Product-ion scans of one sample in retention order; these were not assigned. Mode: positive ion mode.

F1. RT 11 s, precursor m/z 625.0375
ProductMz: 623.032, 622.029, 558.017, 540.006, 477.989, 475.994, 455.988, 393.971
Int.: 19, 100, 4, 12, 5, 3, 2, 3

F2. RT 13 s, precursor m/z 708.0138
ProductMz: 706.190, 705.185, 517.025, 513.117, 381.080, 373.025, 365.107, 346.886, 292.928, 279.052, 270.963, 264.891, 212.853, 174.896
Int.: 27, 100, 10, 11, 39, 10, 22, 15, 9, 10, 28, 18, 22, 46

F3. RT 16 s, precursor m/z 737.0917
ProductMz: 624.033, 623.031, 622.029, 540.006, 116.071
Int.: 2, 15, 100, 3, 30

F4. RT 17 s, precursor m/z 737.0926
ProductMz: 623.032, 622.028, 540.007, 116.071
Int.: 14, 100, 3, 31

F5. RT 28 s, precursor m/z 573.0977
ProductMz: 395.053, 311.029, 293.018, 253.023, 237.028, 235.014, 217.002, 208.998, 190.987, 189.007, 173.013, 170.999, 143.002, 114.969
Int.: 67, 56, 65, 42, 25, 92, 100, 53, 75, 21, 17, 13, 19, 15

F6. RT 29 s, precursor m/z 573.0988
ProductMz: 395.049, 311.030, 293.019, 265.027, 253.025, 237.027, 235.012, 219.016, 217.002, 208.997, 190.986, 173.012, 161.014, 155.000
Int.: 41, 44, 62, 18, 40, 23, 98, 18, 79, 73, 100, 23, 19, 26

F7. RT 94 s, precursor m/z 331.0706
ProductMz: 221.036, 203.023, 193.004, 185.012, 182.953, 174.991, 164.989, 159.033, 156.982, 141.023, 138.971, 110.975, 96.995, 84.997
Int.: 31, 79, 9, 100, 13, 18, 8, 7, 39, 13, 21, 27, 7, 15

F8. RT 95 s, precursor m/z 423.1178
ProductMz: 331.069, 278.063, 277.060, 249.028, 231.018, 222.037, 221.033, 204.025, 203.023, 186.018, 185.013, 156.979, 149.012, 131.001
Int.: 5, 10, 71, 6, 9, 5, 31, 6, 89, 7, 100, 5, 6, 10

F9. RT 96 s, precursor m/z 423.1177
ProductMz: 331.072, 303.042, 279.068, 278.063, 277.060, 249.029, 231.020, 221.033, 204.025, 203.023, 187.013, 186.014, 185.013, 131.002
Int.: 6, 4, 3, 9, 81, 6, 8, 44, 4, 78, 3, 5, 100, 21

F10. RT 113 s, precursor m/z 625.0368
ProductMz: 623.032, 622.029, 558.017, 540.006, 477.991, 475.994, 455.989, 393.972
Int.: 18, 100, 4, 11, 5, 3, 2, 2

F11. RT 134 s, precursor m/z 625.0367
ProductMz: 623.032, 622.029, 558.016, 540.006, 477.990, 475.993, 455.988, 393.971
Int.: 19, 100, 4, 13, 4, 3, 2, 3

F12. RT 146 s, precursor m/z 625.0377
ProductMz: 623.032, 622.029, 558.018, 540.006, 477.990, 475.995, 455.988, 393.972
Int.: 19, 100, 4, 12, 5, 2, 2, 3

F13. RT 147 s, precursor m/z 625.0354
ProductMz: 623.032, 622.029, 558.016, 540.006, 477.990, 475.996, 455.988, 393.971
Int.: 20, 100, 4, 12, 5, 3, 2, 3

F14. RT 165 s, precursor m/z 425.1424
ProductMz: 425.143, 298.860, 293.101, 223.056, 167.144, 153.019, 131.001
Int.: 100, 7, 8, 6, 5, 6, 9

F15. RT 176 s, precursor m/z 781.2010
ProductMz: 781.202, 620.145, 619.143, 602.140, 601.144, 468.088, 467.098, 375.099, 373.097, 331.081, 285.042, 257.043, 163.058, 157.083
Int.: 8, 40, 100, 7, 9, 6, 40, 5, 30, 11, 5, 6, 6, 14

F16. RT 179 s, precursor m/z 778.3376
ProductMz: 622.030, 620.150, 619.145, 601.137, 493.110, 467.100, 374.100, 373.091, 364.203, 331.077, 285.039, 163.061, 157.085, 145.050
Int.: 10, 34, 100, 13, 8, 27, 8, 34, 9, 8, 10, 9, 10, 9

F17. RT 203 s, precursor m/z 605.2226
ProductMz: 605.221, 443.172, 443.098, 442.159, 427.064, 249.111, 139.036, 135.044
Int.: 100, 24, 6, 4, 3, 3, 3, 4

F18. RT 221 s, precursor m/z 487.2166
ProductMz: 487.216, 252.060
Int.: 100, 6

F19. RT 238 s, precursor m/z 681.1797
ProductMz: 681.181, 622.031, 543.153, 373.098, 319.077, 139.040
Int.: 100, 11, 16, 5, 6, 6

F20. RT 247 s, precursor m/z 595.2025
ProductMz: 393.021, 351.172, 331.084, 307.123, 303.084, 266.107, 265.107, 251.086, 229.064, 219.065, 207.063, 205.085, 182.055, 181.049
Int.: 7, 6, 9, 7, 8, 6, 100, 12, 6, 7, 11, 6, 7, 29

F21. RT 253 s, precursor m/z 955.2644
ProductMz: 955.263, 666.189, 665.185, 648.177, 647.173, 359.109, 358.101, 357.098, 331.082
Int.: 12, 6, 20, 3, 5, 3, 25, 100, 3

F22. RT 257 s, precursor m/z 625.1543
ProductMz: 623.032, 622.029, 558.017, 541.010, 540.006, 477.989, 475.995, 455.988, 415.973, 413.977, 393.971
Int.: 24, 100, 4, 2, 13, 5, 3, 3, 2, 2, 3

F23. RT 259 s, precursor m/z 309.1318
ProductMz: 249.113, 245.103, 237.113, 230.079, 218.022, 173.060, 156.077, 156.011, 154.062, 131.001, 123.083, 121.103, 108.044, 92.050
Int.: 3, 18, 3, 5, 9, 10, 100, 37, 5, 5, 5, 4, 29, 17

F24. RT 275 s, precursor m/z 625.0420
ProductMz: 623.032, 622.029, 558.017, 540.006, 477.990, 475.995, 455.988, 393.971
Int.: 20, 100, 4, 11, 4, 3, 2, 3

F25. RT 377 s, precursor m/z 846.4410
ProductMz: 438.194, 437.195, 433.206, 431.188, 416.214, 415.212, 281.139, 255.120, 209.076, 197.077, 135.080, 123.041, 119.085, 99.043
Int.: 13, 100, 4, 4, 10, 29, 13, 5, 4, 5, 9, 4, 29, 4

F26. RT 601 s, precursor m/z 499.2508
ProductMz: 311.147, 295.148, 253.105, 251.090, 237.110, 209.079, 197.078, 195.099, 193.084, 181.084, 179.069, 177.088, 137.058, 123.042
Int.: 24, 24, 23, 22, 48, 36, 31, 36, 22, 43, 29, 22, 36, 100

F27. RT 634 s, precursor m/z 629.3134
ProductMz: 627.537, 341.158, 329.156, 327.139, 323.147, 311.147, 295.151, 237.110, 223.095, 209.080, 197.078, 195.098, 137.058, 123.042
Int.: 51, 35, 62, 39, 61, 61, 34, 38, 35, 60, 70, 52, 67, 100

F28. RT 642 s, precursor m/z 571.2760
ProductMz: 329.157, 327.141, 311.147, 295.151, 295.116, 237.112, 211.096, 209.077, 197.078, 195.101, 181.084, 165.053, 137.058, 123.041
Int.: 40, 36, 45, 58, 42, 68, 38, 55, 43, 33, 41, 35, 67, 100

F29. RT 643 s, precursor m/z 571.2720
ProductMz: 295.152, 267.121, 253.103, 251.127, 237.110, 209.080, 195.100, 193.083, 181.084, 179.069, 137.058, 123.080, 123.042, 97.065
Int.: 38, 58, 30, 44, 52, 64, 39, 36, 33, 28, 57, 30, 100, 28

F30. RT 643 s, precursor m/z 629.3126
ProductMz: 627.532, 341.156, 329.157, 325.163, 323.146, 253.108, 237.110, 235.131, 209.081, 197.079, 193.084, 181.084, 137.056, 123.042
Int.: 40, 49, 40, 55, 76, 45, 65, 39, 39, 61, 43, 39, 35, 100

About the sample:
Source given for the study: food metagenome
Mass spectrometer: maXis
Preparation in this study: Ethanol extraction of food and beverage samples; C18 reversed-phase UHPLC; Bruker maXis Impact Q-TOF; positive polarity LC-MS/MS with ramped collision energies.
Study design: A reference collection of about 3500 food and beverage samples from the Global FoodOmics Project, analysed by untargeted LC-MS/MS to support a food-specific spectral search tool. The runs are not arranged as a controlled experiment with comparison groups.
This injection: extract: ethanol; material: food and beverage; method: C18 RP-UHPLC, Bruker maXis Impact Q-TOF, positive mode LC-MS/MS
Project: Global Foodomics dataset 3500
Accession: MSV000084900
